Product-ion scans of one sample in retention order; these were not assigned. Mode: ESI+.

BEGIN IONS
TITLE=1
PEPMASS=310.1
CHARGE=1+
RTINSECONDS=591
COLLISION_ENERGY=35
292.2 8
247.2 5
235.1 4
233.1 15
181.1 100
164.1 25
END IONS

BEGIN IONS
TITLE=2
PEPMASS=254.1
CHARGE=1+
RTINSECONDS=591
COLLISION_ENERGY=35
236.9 100
236.2 58
219.1 12
218.1 4
208.1 3
206.1 7
188.1 12
163.0 8
END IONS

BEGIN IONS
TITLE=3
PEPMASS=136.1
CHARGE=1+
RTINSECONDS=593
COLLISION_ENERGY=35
136.1 75
124.1 82
121.2 63
119.1 35
118.0 100
115.3 53
108.1 55
107.1 30
90.0 23
89.0 29
END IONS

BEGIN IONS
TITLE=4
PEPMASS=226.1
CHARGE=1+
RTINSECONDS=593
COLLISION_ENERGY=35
208.9 100
162.9 13
END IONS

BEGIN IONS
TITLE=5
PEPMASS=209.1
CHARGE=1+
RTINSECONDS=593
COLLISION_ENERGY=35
193.1 5
191.1 14
162.9 100
145.0 11
END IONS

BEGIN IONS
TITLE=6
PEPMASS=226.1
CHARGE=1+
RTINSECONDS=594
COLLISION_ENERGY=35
208.8 100
163.0 13
END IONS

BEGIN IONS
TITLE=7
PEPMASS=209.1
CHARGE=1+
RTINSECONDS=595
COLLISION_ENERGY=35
193.1 5
192.0 3
191.0 17
162.9 100
145.1 12
END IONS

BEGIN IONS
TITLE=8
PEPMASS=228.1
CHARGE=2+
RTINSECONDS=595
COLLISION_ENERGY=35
211.0 5
205.2 100
196.1 7
184.1 20
182.1 3
169.0 5
166.1 4
END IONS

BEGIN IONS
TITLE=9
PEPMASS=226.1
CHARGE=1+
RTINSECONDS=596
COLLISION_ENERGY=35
208.9 100
163.0 13
END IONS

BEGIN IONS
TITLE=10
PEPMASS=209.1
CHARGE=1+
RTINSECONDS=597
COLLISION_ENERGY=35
193.1 7
192.1 5
191.0 29
181.1 4
167.1 4
165.1 5
162.9 100
145.0 11
END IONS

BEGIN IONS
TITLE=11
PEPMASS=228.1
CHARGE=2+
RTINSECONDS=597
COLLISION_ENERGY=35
219.1 3
211.0 4
205.1 100
196.0 6
184.1 20
182.2 4
169.1 5
166.2 4
END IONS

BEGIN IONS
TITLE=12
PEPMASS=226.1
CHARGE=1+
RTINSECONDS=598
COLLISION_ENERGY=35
208.9 100
163.0 12
END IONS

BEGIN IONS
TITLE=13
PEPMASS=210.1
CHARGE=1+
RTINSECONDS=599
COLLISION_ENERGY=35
192.9 100
175.1 8
END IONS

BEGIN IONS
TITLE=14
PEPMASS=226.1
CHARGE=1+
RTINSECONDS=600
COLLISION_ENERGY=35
208.9 100
163.0 12
END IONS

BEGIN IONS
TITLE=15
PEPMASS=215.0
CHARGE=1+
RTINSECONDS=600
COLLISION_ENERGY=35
215.0 4
198.2 15
197.1 100
192.0 5
187.0 6
171.1 7
169.1 52
155.1 4
151.0 6
131.2 5
END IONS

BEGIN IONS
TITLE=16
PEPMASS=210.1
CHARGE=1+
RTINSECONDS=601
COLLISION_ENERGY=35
192.9 100
175.0 7
END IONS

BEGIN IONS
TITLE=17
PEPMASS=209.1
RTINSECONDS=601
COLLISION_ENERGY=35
193.0 11
192.1 6
191.1 43
188.5 6
181.0 8
167.1 6
165.1 8
163.0 100
151.1 7
145.0 12
END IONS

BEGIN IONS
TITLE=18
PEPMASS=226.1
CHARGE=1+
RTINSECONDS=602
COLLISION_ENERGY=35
208.9 100
162.9 11
END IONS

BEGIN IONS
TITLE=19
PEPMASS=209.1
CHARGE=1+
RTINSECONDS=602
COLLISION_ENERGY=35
197.3 5
193.1 10
191.0 32
188.7 7
186.0 4
181.3 4
167.1 5
165.0 6
163.0 100
145.0 12
END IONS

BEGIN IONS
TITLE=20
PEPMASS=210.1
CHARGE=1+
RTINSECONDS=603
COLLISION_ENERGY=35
192.9 100
175.0 8
END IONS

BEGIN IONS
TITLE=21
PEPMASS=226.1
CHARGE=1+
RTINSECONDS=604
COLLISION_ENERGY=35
208.9 100
163.0 12
END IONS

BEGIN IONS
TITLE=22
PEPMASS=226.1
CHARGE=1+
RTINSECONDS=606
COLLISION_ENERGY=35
208.9 100
163.0 12
END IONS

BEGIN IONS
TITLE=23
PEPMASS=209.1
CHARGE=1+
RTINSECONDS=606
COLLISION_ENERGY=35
193.0 7
192.1 4
191.1 17
188.5 10
181.2 3
162.9 100
145.0 11
END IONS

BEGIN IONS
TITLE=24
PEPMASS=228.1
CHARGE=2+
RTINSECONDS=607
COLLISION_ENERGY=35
211.0 5
205.2 100
196.2 6
184.1 18
182.1 4
169.1 5
166.0 4
END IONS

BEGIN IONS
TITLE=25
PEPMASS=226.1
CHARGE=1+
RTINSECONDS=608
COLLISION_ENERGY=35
208.9 100
163.0 13
END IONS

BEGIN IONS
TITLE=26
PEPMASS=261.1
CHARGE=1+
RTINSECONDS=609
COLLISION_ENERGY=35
244.1 19
243.1 100
232.9 14
225.0 13
220.0 15
219.1 8
215.2 31
185.0 21
147.2 13
140.0 9
END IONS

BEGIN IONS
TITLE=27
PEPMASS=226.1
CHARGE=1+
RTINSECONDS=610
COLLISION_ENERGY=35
208.9 100
163.0 11
END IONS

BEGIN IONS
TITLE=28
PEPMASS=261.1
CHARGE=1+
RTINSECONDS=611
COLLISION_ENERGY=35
244.1 24
243.1 100
233.3 11
231.1 11
225.1 14
220.1 14
215.1 41
185.1 18
147.1 14
140.1 10
END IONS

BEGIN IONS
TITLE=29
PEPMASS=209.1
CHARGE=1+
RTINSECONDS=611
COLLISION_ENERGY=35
197.5 5
193.0 11
192.1 4
191.1 21
188.7 14
181.2 4
167.1 4
163.0 100
151.1 3
145.0 11
END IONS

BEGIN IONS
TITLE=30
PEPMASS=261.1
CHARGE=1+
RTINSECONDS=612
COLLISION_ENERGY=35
244.1 13
243.1 100
242.3 13
220.0 17
215.3 35
201.2 11
185.1 22
147.2 12
140.1 15
98.9 8
END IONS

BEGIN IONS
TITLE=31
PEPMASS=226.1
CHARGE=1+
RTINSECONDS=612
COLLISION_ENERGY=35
208.9 100
208.3 14
163.1 12
END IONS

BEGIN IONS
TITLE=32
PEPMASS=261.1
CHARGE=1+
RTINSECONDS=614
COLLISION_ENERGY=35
244.1 16
243.1 100
224.9 14
220.0 15
219.2 14
215.1 48
201.2 19
185.1 14
147.1 15
140.1 12
END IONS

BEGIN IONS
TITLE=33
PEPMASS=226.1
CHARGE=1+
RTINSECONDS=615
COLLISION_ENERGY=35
208.9 100
162.9 12
END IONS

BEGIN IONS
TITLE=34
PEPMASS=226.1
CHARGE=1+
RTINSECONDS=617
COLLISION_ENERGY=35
209.0 100
208.3 14
163.0 14
END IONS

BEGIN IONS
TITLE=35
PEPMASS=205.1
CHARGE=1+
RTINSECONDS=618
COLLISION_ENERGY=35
189.2 8
188.1 100
187.1 9
161.1 6
159.0 41
145.1 9
144.1 88
120.0 33
102.0 23
74.0 40
END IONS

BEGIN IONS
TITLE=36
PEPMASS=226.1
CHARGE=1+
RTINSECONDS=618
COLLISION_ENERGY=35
209.0 100
208.4 13
163.0 15
END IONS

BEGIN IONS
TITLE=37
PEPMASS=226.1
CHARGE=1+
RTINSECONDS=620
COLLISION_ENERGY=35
208.9 100
208.3 14
162.9 14
END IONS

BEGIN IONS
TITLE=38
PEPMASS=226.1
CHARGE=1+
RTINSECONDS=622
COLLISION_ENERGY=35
208.9 100
208.3 14
163.0 13
END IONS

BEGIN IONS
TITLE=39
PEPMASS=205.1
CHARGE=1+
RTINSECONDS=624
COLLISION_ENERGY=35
189.1 100
188.1 13
160.0 47
145.1 88
144.0 23
121.1 22
120.0 14
103.0 17
75.1 21
74.0 32
END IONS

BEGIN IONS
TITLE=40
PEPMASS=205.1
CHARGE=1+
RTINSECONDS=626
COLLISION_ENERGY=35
190.1 100
189.3 19
161.1 39
146.1 68
144.0 33
122.1 24
120.0 17
102.1 19
76.0 18
73.9 27
END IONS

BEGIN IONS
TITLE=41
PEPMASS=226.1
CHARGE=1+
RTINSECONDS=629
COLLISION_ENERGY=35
208.9 100
163.0 11
END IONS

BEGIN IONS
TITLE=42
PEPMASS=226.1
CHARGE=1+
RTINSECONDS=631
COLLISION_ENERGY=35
208.9 100
162.9 11
END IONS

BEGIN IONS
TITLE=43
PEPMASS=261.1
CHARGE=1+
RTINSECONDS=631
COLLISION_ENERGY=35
244.3 24
243.2 100
233.2 16
225.0 21
220.2 17
219.4 14
215.2 45
201.1 13
185.1 22
129.0 37
END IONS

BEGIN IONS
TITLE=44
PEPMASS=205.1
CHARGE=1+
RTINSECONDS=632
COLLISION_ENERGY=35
189.0 7
188.1 100
187.1 6
159.0 47
145.1 8
144.1 95
120.0 35
118.1 5
102.1 26
74.0 51
END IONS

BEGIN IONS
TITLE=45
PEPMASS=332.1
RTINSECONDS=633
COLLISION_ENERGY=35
314.2 100
228.2 10
170.1 8
152.1 8
108.0 3
END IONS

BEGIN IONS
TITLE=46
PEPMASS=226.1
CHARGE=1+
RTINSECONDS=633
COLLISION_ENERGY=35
208.9 100
162.9 11
END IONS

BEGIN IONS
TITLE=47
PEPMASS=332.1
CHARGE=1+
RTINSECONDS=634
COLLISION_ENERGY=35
314.2 100
228.2 8
170.1 8
152.1 8
END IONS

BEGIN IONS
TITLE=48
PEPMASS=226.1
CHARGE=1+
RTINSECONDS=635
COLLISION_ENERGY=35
209.0 100
208.4 18
163.0 13
END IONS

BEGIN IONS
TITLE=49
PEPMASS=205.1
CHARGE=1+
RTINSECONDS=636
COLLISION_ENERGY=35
188.0 100
187.1 14
163.1 8
161.1 7
160.1 9
159.0 44
144.0 91
120.0 30
102.0 25
74.0 41
END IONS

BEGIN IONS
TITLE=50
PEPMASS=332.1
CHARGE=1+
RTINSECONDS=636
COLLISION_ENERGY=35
314.2 100
228.1 5
170.1 7
152.1 8
108.1 3
END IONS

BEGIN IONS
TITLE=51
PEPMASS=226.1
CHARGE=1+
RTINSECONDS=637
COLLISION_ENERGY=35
209.0 100
208.4 15
162.9 14
END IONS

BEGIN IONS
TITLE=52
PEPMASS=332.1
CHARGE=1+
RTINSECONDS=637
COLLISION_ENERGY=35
315.3 15
314.2 100
228.2 8
170.1 8
152.2 10
108.1 4
END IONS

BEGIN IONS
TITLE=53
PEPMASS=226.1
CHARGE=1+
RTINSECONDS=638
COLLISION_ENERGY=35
208.9 100
208.3 18
163.1 14
END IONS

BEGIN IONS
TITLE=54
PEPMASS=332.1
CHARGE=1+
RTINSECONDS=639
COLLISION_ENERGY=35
315.2 15
314.2 100
228.2 5
170.1 8
152.1 8
108.0 4
END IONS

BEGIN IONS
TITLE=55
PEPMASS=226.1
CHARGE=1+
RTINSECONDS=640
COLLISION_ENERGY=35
208.9 100
208.3 14
162.9 14
END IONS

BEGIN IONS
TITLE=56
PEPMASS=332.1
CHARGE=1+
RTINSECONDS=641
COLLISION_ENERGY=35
315.2 14
314.2 100
228.2 5
170.1 9
152.1 8
108.1 3
END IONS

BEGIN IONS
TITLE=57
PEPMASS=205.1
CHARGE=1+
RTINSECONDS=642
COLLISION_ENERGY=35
196.1 8
188.1 100
187.1 18
181.9 10
161.1 11
159.0 56
144.1 98
120.1 36
102.0 24
74.0 45
END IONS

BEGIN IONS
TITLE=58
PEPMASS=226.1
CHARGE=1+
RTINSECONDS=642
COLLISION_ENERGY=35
208.8 100
163.0 12
END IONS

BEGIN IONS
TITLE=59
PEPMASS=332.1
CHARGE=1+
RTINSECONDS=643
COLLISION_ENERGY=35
315.2 15
314.2 100
228.1 7
170.1 7
152.1 9
108.1 3
END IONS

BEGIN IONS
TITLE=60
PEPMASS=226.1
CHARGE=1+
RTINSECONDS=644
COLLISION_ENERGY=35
209.0 100
208.4 16
162.9 14
END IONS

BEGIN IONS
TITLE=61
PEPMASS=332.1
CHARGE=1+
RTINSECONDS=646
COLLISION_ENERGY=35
314.2 100
228.2 23
170.1 8
152.1 8
108.1 3
END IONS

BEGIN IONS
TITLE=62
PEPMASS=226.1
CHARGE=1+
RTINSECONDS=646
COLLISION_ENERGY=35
208.9 100
208.3 14
163.0 15
END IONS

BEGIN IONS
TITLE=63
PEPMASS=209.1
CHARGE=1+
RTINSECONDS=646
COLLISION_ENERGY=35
197.3 13
193.1 15
192.1 4
191.1 22
188.6 33
181.1 6
168.0 6
167.1 4
162.9 100
145.1 12
END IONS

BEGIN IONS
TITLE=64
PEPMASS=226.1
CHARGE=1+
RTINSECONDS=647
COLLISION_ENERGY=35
208.9 100
163.0 12
END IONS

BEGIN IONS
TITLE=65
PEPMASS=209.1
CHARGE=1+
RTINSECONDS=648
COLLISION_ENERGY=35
197.4 10
193.1 7
191.1 11
188.6 23
181.0 5
162.9 100
145.0 10
END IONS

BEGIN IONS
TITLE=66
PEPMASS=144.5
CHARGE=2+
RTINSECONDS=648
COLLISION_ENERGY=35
153.2 12
141.9 17
135.5 7
133.0 100
130.4 5
124.0 83
121.5 11
115.0 4
112.5 6
100.8 5
END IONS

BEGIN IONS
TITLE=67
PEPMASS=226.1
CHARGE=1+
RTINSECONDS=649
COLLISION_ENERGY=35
208.8 100
163.1 11
END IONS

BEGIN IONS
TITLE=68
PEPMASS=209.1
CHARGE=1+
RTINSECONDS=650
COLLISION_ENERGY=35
197.3 5
193.0 3
191.1 8
188.6 11
162.9 100
145.0 11
END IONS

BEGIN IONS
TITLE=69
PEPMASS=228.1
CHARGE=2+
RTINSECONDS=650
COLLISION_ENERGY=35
211.0 4
205.2 100
196.2 5
184.1 19
182.0 4
169.2 5
END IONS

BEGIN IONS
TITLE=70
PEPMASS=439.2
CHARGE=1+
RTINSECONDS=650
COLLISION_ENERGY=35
421.2 3
334.3 6
231.1 100
END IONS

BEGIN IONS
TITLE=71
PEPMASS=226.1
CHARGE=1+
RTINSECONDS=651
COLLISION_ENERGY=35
208.9 100
163.0 13
END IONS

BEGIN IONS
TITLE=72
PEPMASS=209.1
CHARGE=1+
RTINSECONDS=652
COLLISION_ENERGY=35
191.1 4
188.5 4
162.9 100
145.0 11
END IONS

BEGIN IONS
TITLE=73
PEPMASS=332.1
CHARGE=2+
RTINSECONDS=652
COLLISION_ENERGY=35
314.3 4
228.3 100
END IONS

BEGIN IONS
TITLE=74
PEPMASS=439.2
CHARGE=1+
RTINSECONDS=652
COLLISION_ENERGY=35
231.1 100
END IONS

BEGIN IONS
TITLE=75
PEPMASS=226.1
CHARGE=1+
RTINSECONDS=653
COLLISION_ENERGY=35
208.9 100
163.0 13
END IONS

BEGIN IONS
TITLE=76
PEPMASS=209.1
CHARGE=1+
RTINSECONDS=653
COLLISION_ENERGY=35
162.9 100
145.0 11
END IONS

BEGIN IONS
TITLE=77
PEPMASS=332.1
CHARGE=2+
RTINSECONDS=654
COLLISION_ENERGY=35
228.2 100
END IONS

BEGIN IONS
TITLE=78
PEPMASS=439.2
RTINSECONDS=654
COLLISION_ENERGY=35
231.2 100
END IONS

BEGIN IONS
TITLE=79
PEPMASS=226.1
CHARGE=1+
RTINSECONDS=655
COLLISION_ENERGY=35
208.9 100
163.0 13
END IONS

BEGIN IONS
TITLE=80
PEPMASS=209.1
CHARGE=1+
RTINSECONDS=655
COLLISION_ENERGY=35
163.0 100
145.0 10
END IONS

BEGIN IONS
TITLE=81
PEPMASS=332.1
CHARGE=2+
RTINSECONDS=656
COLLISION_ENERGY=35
228.3 100
END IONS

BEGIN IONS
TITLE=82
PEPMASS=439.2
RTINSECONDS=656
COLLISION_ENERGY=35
231.1 100
END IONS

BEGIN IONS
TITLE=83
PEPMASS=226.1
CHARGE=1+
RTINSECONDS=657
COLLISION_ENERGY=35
208.9 100
162.9 12
END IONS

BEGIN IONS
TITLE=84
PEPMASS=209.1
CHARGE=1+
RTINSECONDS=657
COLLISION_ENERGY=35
162.9 100
145.0 10
END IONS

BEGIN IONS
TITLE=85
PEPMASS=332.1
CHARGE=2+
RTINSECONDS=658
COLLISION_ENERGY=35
228.3 100
END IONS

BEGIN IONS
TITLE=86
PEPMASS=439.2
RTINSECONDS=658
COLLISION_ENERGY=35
231.1 100
END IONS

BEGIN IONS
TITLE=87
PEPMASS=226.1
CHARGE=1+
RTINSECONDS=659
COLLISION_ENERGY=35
208.8 100
163.1 11
END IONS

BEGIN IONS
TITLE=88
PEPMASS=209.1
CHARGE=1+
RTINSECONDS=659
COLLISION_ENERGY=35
162.9 100
145.0 11
END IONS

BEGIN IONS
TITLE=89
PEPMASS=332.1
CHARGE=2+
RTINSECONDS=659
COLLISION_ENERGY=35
228.3 100
END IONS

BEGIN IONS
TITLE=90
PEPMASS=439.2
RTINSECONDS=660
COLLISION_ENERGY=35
231.1 100
END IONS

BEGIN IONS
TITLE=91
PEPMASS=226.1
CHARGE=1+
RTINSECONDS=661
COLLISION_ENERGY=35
208.9 100
208.3 12
163.0 14
END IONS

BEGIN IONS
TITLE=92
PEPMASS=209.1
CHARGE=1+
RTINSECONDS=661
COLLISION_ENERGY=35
162.9 100
145.1 10
END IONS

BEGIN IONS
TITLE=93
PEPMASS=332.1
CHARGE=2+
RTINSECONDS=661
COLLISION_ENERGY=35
228.3 100
END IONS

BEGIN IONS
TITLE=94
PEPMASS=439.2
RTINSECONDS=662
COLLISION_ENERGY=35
231.1 100
END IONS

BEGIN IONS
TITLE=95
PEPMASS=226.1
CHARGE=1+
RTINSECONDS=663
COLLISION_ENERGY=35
208.9 100
162.9 13
END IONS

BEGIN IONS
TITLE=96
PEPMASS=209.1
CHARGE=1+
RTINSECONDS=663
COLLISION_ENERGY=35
191.1 5
163.0 100
145.0 11
END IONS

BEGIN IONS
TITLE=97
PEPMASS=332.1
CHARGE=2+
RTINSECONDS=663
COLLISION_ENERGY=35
228.2 100
END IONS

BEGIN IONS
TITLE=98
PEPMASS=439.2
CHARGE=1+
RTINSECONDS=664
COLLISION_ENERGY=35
231.2 100
END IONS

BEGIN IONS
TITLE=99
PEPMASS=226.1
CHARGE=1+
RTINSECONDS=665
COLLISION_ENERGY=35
208.9 100
163.0 13
END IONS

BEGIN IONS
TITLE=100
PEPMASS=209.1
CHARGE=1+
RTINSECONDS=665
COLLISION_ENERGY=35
193.1 4
191.1 7
162.9 100
144.9 10
END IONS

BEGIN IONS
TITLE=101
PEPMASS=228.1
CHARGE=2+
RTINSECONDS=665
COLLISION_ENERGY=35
211.0 4
205.1 100
196.1 6
184.2 19
182.1 5
169.1 6
166.1 4
END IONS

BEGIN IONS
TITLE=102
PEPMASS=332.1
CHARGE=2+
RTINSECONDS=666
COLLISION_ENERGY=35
314.3 4
228.2 100
END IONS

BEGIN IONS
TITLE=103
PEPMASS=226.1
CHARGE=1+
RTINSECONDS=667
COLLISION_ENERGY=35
208.9 100
208.3 12
162.9 13
END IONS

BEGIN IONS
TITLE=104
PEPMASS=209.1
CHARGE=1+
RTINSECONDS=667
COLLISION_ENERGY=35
193.0 5
191.1 10
162.9 100
145.0 11
END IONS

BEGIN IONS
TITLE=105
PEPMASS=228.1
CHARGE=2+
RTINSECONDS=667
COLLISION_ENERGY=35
211.0 5
205.1 100
196.2 6
187.0 3
184.1 20
182.1 3
169.1 5
166.0 4
END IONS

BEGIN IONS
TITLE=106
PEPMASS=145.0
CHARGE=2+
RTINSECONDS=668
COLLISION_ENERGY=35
153.3 15
141.9 21
133.6 10
132.9 97
127.0 40
124.1 100
121.5 13
99.0 12
97.0 13
85.0 9
END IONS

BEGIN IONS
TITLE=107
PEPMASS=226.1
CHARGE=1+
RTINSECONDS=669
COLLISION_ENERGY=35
208.9 100
163.1 11
END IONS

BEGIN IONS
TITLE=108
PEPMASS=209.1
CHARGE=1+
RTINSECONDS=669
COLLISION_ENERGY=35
193.1 8
191.2 10
163.0 100
145.0 11
END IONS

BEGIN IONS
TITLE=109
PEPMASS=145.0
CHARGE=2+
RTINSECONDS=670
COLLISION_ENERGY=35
153.3 14
141.8 15
135.6 10
132.9 97
127.0 46
124.1 100
121.5 13
99.0 14
97.0 13
84.9 11
END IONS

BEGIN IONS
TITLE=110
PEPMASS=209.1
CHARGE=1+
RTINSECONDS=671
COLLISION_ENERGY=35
193.1 9
191.0 15
181.1 4
162.9 100
151.2 3
144.9 12
END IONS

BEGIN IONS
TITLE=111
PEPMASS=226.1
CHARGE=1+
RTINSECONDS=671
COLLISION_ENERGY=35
209.0 100
208.4 15
162.9 14
END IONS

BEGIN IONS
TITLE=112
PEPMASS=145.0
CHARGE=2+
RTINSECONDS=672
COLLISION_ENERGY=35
153.3 15
141.8 17
133.0 100
127.0 45
124.0 81
121.6 11
112.5 7
99.0 12
96.9 10
85.0 7
END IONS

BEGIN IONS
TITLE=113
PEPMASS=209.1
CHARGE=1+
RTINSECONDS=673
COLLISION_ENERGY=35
193.0 13
191.1 17
167.1 5
165.2 3
162.9 100
151.2 4
145.0 10
END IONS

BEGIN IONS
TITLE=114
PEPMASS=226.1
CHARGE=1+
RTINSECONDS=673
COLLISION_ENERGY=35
208.9 100
162.9 12
END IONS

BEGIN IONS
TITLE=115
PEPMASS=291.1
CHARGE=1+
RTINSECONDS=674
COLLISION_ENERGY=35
277.3 10
276.3 11
274.1 19
273.1 41
272.5 9
249.3 10
245.1 15
231.2 9
185.2 30
129.0 100
END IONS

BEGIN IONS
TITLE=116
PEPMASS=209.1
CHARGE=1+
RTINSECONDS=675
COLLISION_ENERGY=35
193.0 15
192.1 3
191.0 21
188.5 3
168.1 3
167.1 3
163.0 100
151.2 3
145.0 9
END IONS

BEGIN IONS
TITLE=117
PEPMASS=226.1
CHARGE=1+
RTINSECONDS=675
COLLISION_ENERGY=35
208.9 100
163.0 12
END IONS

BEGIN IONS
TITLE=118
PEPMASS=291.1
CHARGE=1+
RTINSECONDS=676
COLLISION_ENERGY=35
276.3 11
274.2 20
273.1 64
272.4 12
262.3 9
261.1 9
249.4 13
245.1 27
185.1 26
129.0 100
END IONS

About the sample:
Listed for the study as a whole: Medicago truncatula, blank sample
Mass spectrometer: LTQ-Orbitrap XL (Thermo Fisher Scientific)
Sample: cultivar: Jemalong A17; tissue: shoot; organism: Medicago truncatula; treatment: 18O-labeled
Data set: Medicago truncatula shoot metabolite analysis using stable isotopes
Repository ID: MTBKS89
